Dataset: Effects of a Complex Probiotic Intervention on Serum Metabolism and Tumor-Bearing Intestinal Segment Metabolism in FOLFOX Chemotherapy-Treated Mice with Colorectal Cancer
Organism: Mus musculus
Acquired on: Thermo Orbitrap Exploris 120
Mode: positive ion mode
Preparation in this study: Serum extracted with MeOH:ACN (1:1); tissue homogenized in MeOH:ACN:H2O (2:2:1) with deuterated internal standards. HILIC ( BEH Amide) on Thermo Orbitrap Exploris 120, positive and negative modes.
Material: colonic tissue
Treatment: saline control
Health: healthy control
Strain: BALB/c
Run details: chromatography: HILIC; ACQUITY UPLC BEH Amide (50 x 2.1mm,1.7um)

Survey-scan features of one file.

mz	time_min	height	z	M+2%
378.921	3.32	4.1e5	-	-
390.937	3.32	4.1e5	-	-
752.875	3.32	4.0e5	-	-
792.893	3.32	3.6e5	-	-
130.958	3.32	3.4e5	-	-
794.874	3.32	3.0e5	-	-
896.878	3.32	2.9e5	-	-
814.877	3.32	2.8e5	-	-
816.855	3.32	2.7e5	-	-
348.926	3.32	1.8e5	-	-
578.961	3.33	3.1e6	1	-
726.936	3.33	2.9e6	-	-
287.070	3.33	2.9e6	-	-
784.978	3.33	2.8e6	-	-
610.017	3.33	2.6e6	-	-
808.939	3.33	2.2e6	-	-
704.953	3.33	2.1e6	-	-
472.997	3.33	2.0e6	-	-
692.020	3.33	2.0e6	-	-
518.966	3.33	1.9e6	1	-
761.017	3.33	1.9e6	-	-
390.994	3.33	1.8e6	-	-
177.037	3.33	1.8e6	-	-
728.914	3.33	1.7e6	-	-
529.993	3.33	1.6e6	-	-
646.912	3.33	1.5e6	-	-
586.891	3.33	1.5e6	-	-
633.978	3.33	1.5e6	-	-
786.955	3.33	1.4e6	-	-
866.981	3.33	1.2e6	-	-
146.019	3.33	1.2e6	-	-
602.922	3.33	1.2e6	-	-
660.964	3.33	1.1e6	-	-
706.932	3.33	1.1e6	-	-
550.949	3.33	1.1e6	-	-
648.891	3.33	1.1e6	-	-
810.916	3.33	1.0e6	-	-
192.014	3.33	9.8e5	-	-
750.897	3.33	9.2e5	-	-
611.996	3.33	8.6e5	-	-
603.930	3.33	8.4e5	-	-
526.987	3.33	7.4e5	-	-
270.978	3.33	7.3e5	-	-
890.940	3.33	7.1e5	-	-
812.896	3.33	5.3e5	-	-
950.962	3.33	5.2e5	-	-
684.926	3.33	5.2e5	-	-
590.014	3.33	4.8e5	-	-
874.896	3.33	4.3e5	-	-
418.989	3.33	4.0e5	-	-
710.890	3.33	3.9e5	-	-
336.986	3.33	3.5e5	-	-
135.003	3.33	3.4e5	-	-
90.977	3.33	3.4e5	-	-
600.969	3.33	2.8e5	-	-
271.973	3.33	2.7e5	-	-
272.957	3.33	2.3e5	-	-
404.002	3.34	2.8e6	-	-
551.975	3.34	2.4e6	-	-
155.056	3.34	2.1e6	-	-
387.969	3.34	2.1e6	-	-
328.035	3.34	1.8e6	-	-
469.972	3.34	1.5e6	-	-
460.924	3.34	1.2e6	-	-
447.990	3.34	1.1e6	-	-
449.969	3.34	8.1e5	-	-
531.973	3.34	6.8e5	-	-
695.978	3.34	6.6e5	-	-
369.086	3.34	6.6e5	-	-
410.039	3.34	5.3e5	-	-
365.987	3.34	4.7e5	-	-
575.937	3.34	4.3e5	-	-
172.030	3.34	4.1e5	-	-
104.985	3.34	4.1e5	-	-
198.022	3.34	4.0e5	-	-
701.915	3.34	2.9e5	-	-
898.857	3.34	2.5e5	-	-
104.981	3.34	2.4e5	-	-
210.956	3.36	3.1e6	-	-
133.074	3.36	2.6e6	-	-
246.032	3.36	8.3e5	-	-
104.998	3.36	6.8e5	-	-
544.881	3.36	6.8e5	-	-
566.888	3.36	6.0e5	-	-
294.938	3.36	5.8e5	-	-
493.933	3.36	5.6e5	-	-
650.871	3.36	5.1e5	-	-
595.952	3.36	4.4e5	-	-
471.952	3.36	4.3e5	-	-
533.951	3.36	3.4e5	-	-
400.903	3.37	2.1e6	-	-
116.082	3.37	8.2e5	-	-
72.081	3.37	6.2e5	-	-
296.918	3.37	6.1e5	-	-
277.006	3.37	5.4e5	-	-
309.986	3.37	4.5e5	-	-
344.984	3.37	3.0e5	-	-
617.934	3.37	2.9e5	-	-
672.852	3.37	2.8e5	-	-
484.886	3.38	1.2e6	-	-
546.885	3.38	1.0e6	-	-
462.878	3.38	9.6e5	-	-
528.849	3.38	8.9e5	-	-
530.828	3.38	8.5e5	-	-
630.868	3.38	8.1e5	-	-
506.867	3.38	6.9e5	-	-
544.906	3.38	6.5e5	-	-
522.924	3.38	6.5e5	-	-
734.852	3.38	4.3e5	-	-
210.133	3.38	4.1e5	-	-
258.995	3.38	3.5e5	-	-
247.004	3.38	3.5e5	-	-
712.870	3.38	3.0e5	-	-
335.927	3.38	2.4e5	-	-
486.865	3.39	2.2e6	-	-
266.098	3.39	2.2e6	-	-
446.846	3.39	2.0e6	-	-
345.199	3.39	1.8e6	-	-
570.847	3.39	1.8e6	-	-
548.865	3.39	1.5e6	-	-
508.846	3.39	1.2e6	-	-
592.829	3.39	1.2e6	-	-
462.902	3.39	1.2e6	-	-
652.849	3.39	8.9e5	-	-
968.776	3.39	8.2e5	-	-
590.850	3.39	8.1e5	-	-
524.903	3.39	7.8e5	-	-
698.795	3.39	7.5e5	-	-
486.840	3.39	7.4e5	-	-
568.868	3.39	7.4e5	-	-
252.928	3.39	7.3e5	-	-
125.021	3.39	7.3e5	-	-
614.811	3.39	7.2e5	-	-
990.758	3.39	7.1e5	-	-
694.847	3.39	6.2e5	-	-
552.811	3.39	6.0e5	-	-
348.100	3.39	5.3e5	-	-
760.793	3.39	4.4e5	-	-
568.843	3.39	4.1e5	-	-
844.775	3.39	3.9e5	-	-
636.791	3.39	3.5e5	-	-
882.815	3.39	3.5e5	-	-
796.852	3.39	3.3e5	-	-
612.831	3.39	2.9e5	-	-
780.801	3.39	2.9e5	-	-
758.815	3.39	2.9e5	-	-
212.936	3.39	2.8e5	-	-
411.010	3.39	2.7e5	-	-
880.835	3.39	2.6e5	-	-
120.106	3.39	2.5e5	-	-
696.815	3.39	2.5e5	-	-
592.803	3.39	2.5e5	-	-
1136.740	3.39	2.4e5	-	-
391.989	3.39	2.2e5	-	-
718.798	3.39	1.8e5	-	-
380.874	3.40	3.3e6	-	-
402.882	3.40	2.7e6	-	-
424.864	3.40	2.5e6	-	-
318.900	3.40	2.1e6	-	-
654.829	3.40	1.8e6	1	-
632.847	3.40	1.5e6	-	-
676.811	3.40	1.4e6	-	-
526.883	3.40	1.3e6	-	-
738.811	3.40	1.1e6	-	-
464.882	3.40	1.1e6	-	-
884.794	3.40	9.8e5	1	-
380.900	3.40	7.7e5	-	-
906.775	3.40	6.8e5	-	-
358.893	3.40	5.9e5	-	-
782.775	3.40	4.2e5	-	-
674.833	3.40	3.9e5	-	-
208.938	3.40	3.9e5	-	-
853.794	3.40	3.6e5	-	-
351.996	3.40	3.4e5	-	-
864.785	3.40	2.9e5	-	-
904.796	3.40	2.7e5	-	-
791.793	3.40	2.2e5	-	-
295.934	3.40	2.0e5	-	-
716.830	3.41	1.4e6	1	-
319.895	3.41	9.7e5	-	-
822.793	3.41	8.8e5	-	-
800.810	3.41	7.6e5	-	-
798.831	3.41	5.2e5	-	-
329.007	3.41	4.6e5	-	-
1052.757	3.41	4.5e5	-	-
610.863	3.41	4.3e5	-	-
332.895	3.41	4.0e5	-	-
692.867	3.41	4.0e5	-	-
778.829	3.41	3.8e5	-	-
736.832	3.41	3.6e5	-	-
714.851	3.41	3.6e5	-	-
1074.740	3.41	3.5e5	-	-
396.849	3.41	2.8e5	-	-
426.987	3.41	2.5e5	-	-
926.783	3.41	2.3e5	-	-
441.891	3.41	2.1e5	-	-
90.055	3.42	1.6e6	-	-
203.139	3.42	1.2e6	-	-
290.884	3.42	6.2e5	-	-
262.982	3.42	4.7e5	-	-
608.886	3.42	2.2e5	-	-
1050.779	3.42	2.1e5	-	-
362.022	3.42	1.9e5	-	-
250.892	3.43	6.2e5	-	-
359.888	3.43	4.1e5	-	-
356.856	3.43	4.0e5	-	-
355.040	3.43	2.3e5	-	-
204.123	3.44	1.0e6	-	-
729.861	3.44	2.8e5	-	-
267.107	3.44	2.7e5	-	-
187.108	3.45	2.8e6	-	-
118.061	3.45	2.1e6	-	-
331.932	3.45	1.9e6	-	-
144.102	3.45	1.8e6	1	-
129.066	3.45	1.3e6	-	-
307.970	3.45	1.2e6	-	-
347.963	3.45	1.1e6	-	-
265.960	3.45	1.1e6	-	-
371.924	3.45	9.6e5	-	-
120.003	3.45	9.6e5	-	-
413.935	3.45	8.9e5	-	-
437.896	3.45	7.4e5	-	-
160.133	3.45	6.8e5	-	-
453.927	3.45	6.1e5	-	-
389.974	3.45	5.2e5	-	-
202.006	3.45	5.0e5	-	-
182.092	3.45	4.8e5	-	-
415.914	3.45	4.4e5	-	-
230.124	3.45	4.1e5	-	-
477.889	3.45	4.1e5	-	-
241.999	3.45	3.9e5	-	-
495.937	3.45	3.3e5	-	-
539.914	3.45	2.9e5	-	-
645.878	3.45	2.9e5	-	-
227.139	3.45	2.7e5	-	-
243.109	3.45	2.7e5	-	-
186.149	3.45	2.6e5	-	-
561.897	3.45	2.5e5	-	-
317.193	3.45	2.5e5	-	-
274.187	3.45	2.5e5	-	-
288.202	3.45	2.4e5	-	-
225.967	3.45	2.4e5	-	-
227.114	3.45	2.3e5	-	-
583.878	3.45	2.2e5	-	-
605.860	3.45	1.9e5	-	-
543.861	3.45	1.9e5	-	-
477.914	3.45	1.8e5	-	-
244.094	3.47	6.7e5	-	-
76.039	3.47	5.7e5	-	-
159.996	3.47	2.2e5	-	-
350.937	3.47	2.0e5	-	-
274.274	3.48	4.9e5	-	-
176.103	3.48	4.4e5	-	-
332.193	3.48	3.2e5	-	-
281.150	3.48	2.3e5	-	-
157.097	3.48	2.2e5	-	-
190.144	3.49	1.7e6	1	-
99.055	3.49	1.2e6	-	-
85.132	3.49	6.7e5	-	-
131.081	3.49	4.9e5	-	-
125.082	3.49	2.8e5	-	-
104.066	3.49	2.6e5	-	-
76.076	3.49	2.2e5	-	-
464.261	3.49	2.0e5	-	-
389.214	3.49	1.9e5	-	-
188.176	3.50	2.0e6	1	-
244.129	3.50	8.5e5	1	-
160.097	3.50	7.3e5	-	-
97.076	3.50	6.6e5	-	-
212.974	3.50	5.5e5	-	-
190.993	3.50	4.8e5	-	-
148.097	3.50	4.2e5	-	-
132.066	3.50	4.1e5	-	-
230.084	3.50	3.8e5	-	-
119.118	3.50	3.5e5	-	-
217.991	3.50	2.8e5	-	-
194.118	3.50	2.6e5	-	-
75.055	3.50	2.4e5	-	-
102.128	3.50	2.3e5	-	-
210.017	3.50	1.9e5	-	-
156.102	3.50	1.9e5	-	-
89.107	3.51	1.6e6	1	-
166.053	3.51	1.3e6	-	-
142.134	3.51	9.4e5	-	-
206.048	3.51	7.6e5	-	-
246.108	3.51	7.2e5	-	-
156.149	3.51	5.7e5	-	-
74.060	3.51	3.0e5	-	-
184.920	3.51	2.6e5	-	-
102.066	3.51	2.6e5	-	-
199.119	3.51	2.5e5	-	-
253.923	3.51	2.4e5	-	-
231.145	3.51	2.2e5	-	-
474.303	3.51	1.9e5	-	-
270.156	3.51	1.9e5	-	-
229.962	3.51	1.9e5	-	-
125.107	3.51	1.8e5	-	-
288.166	3.52	3.8e5	-	-
152.070	3.52	3.3e5	-	-
70.065	3.52	2.5e5	-	-
275.135	3.52	2.5e5	-	-
160.108	3.53	2.5e6	-	-
178.107	3.53	2.5e6	1	-
332.095	3.53	1.7e6	1	-
174.087	3.53	1.2e6	-	-
354.077	3.53	9.8e5	-	-
310.113	3.53	9.6e5	-	-
215.139	3.53	9.3e5	-	-
230.113	3.53	7.1e5	-	-
274.092	3.53	6.9e5	-	-
175.108	3.53	5.6e5	-	-
255.145	3.53	5.2e5	-	-
289.187	3.53	4.8e5	-	-
234.133	3.53	4.7e5	-	-
292.102	3.53	3.8e5	-	-
102.055	3.53	2.8e5	-	-
173.103	3.53	2.1e5	-	-
204.098	3.53	1.8e5	-	-
278.076	3.54	2.3e6	1	-
253.015	3.54	2.0e6	-	-
169.058	3.54	1.9e6	-	-
213.022	3.54	1.5e6	-	-
359.091	3.54	1.3e6	-	-
204.003	3.54	1.3e6	-	-
273.043	3.54	9.8e5	-	-
295.025	3.54	9.4e5	-	-
101.071	3.54	9.2e5	-	-
379.007	3.54	9.0e5	-	-
318.986	3.54	8.4e5	-	-
224.068	3.54	8.4e5	-	-
184.073	3.54	5.9e5	-	-
709.345	3.54	5.5e5	-	-
573.145	3.54	5.4e5	-	-
381.073	3.54	5.2e5	-	-
297.999	3.54	4.2e5	-	-
84.081	3.54	4.0e5	-	-
375.235	3.54	3.9e5	-	-
521.283	3.54	3.2e5	-	-
385.256	3.54	2.9e5	-	-
260.124	3.54	2.8e5	-	-
400.989	3.54	2.8e5	-	-
276.018	3.54	2.7e5	-	-
226.079	3.54	2.7e5	-	-
268.988	3.54	2.5e5	-	-
120.011	3.54	2.5e5	-	-
402.969	3.54	2.4e5	-	-
381.982	3.54	1.9e5	-	-
275.171	3.54	1.8e5	-	-
88.047	3.55	7.5e5	-	-
294.050	3.55	4.9e5	-	-
105.068	3.55	3.7e5	-	-
207.014	3.55	3.4e5	-	-
80.049	3.55	3.2e5	-	-
90.091	3.55	3.0e5	-	-
185.032	3.55	2.6e5	-	-
424.029	3.55	2.5e5	-	-
210.112	3.55	2.2e5	-	-
444.069	3.55	1.9e5	-	-
318.065	3.57	8.0e5	-	-
172.097	3.57	6.6e5	-	-
109.102	3.57	4.5e5	-	-
359.203	3.57	3.8e5	-	-
340.046	3.57	3.8e5	-	-
171.995	3.57	2.6e5	-	-
444.256	3.57	2.6e5	-	-
299.020	3.57	2.3e5	-	-
73.059	3.57	2.2e5	-	-
361.942	3.57	2.2e5	-	-
88.076	3.57	1.8e5	-	-
106.050	3.58	2.3e6	-	-
177.024	3.58	2.0e6	1	-
150.014	3.58	1.2e6	-	-
74.096	3.58	9.8e5	-	-
158.117	3.58	8.2e5	-	-
276.155	3.58	8.2e5	-	-
202.143	3.58	4.3e5	-	-
345.077	3.58	4.0e5	-	-
277.038	3.58	3.9e5	-	-
232.017	3.58	3.8e5	-	-
337.981	3.58	3.4e5	-	-
277.960	3.58	3.3e5	-	-
253.998	3.58	3.3e5	-	-
209.128	3.58	3.2e5	-	-
304.049	3.58	3.1e5	-	-
147.112	3.58	2.8e5	-	-
216.134	3.58	2.8e5	-	-
281.009	3.58	2.0e5	-	-
259.027	3.58	1.9e5	-	-
133.061	3.59	3.3e6	1	-
83.060	3.59	2.4e6	-	-
114.066	3.59	1.8e6	-	-
283.083	3.59	1.7e6	1	-
244.075	3.59	1.6e6	1	-
261.101	3.59	1.4e6	-	-
255.097	3.59	1.4e6	-	-
159.168	3.59	9.8e5	-	-
299.057	3.59	5.6e5	-	-
203.114	3.59	5.2e5	-	-
288.228	3.59	3.6e5	-	-
123.055	3.59	3.5e5	-	-
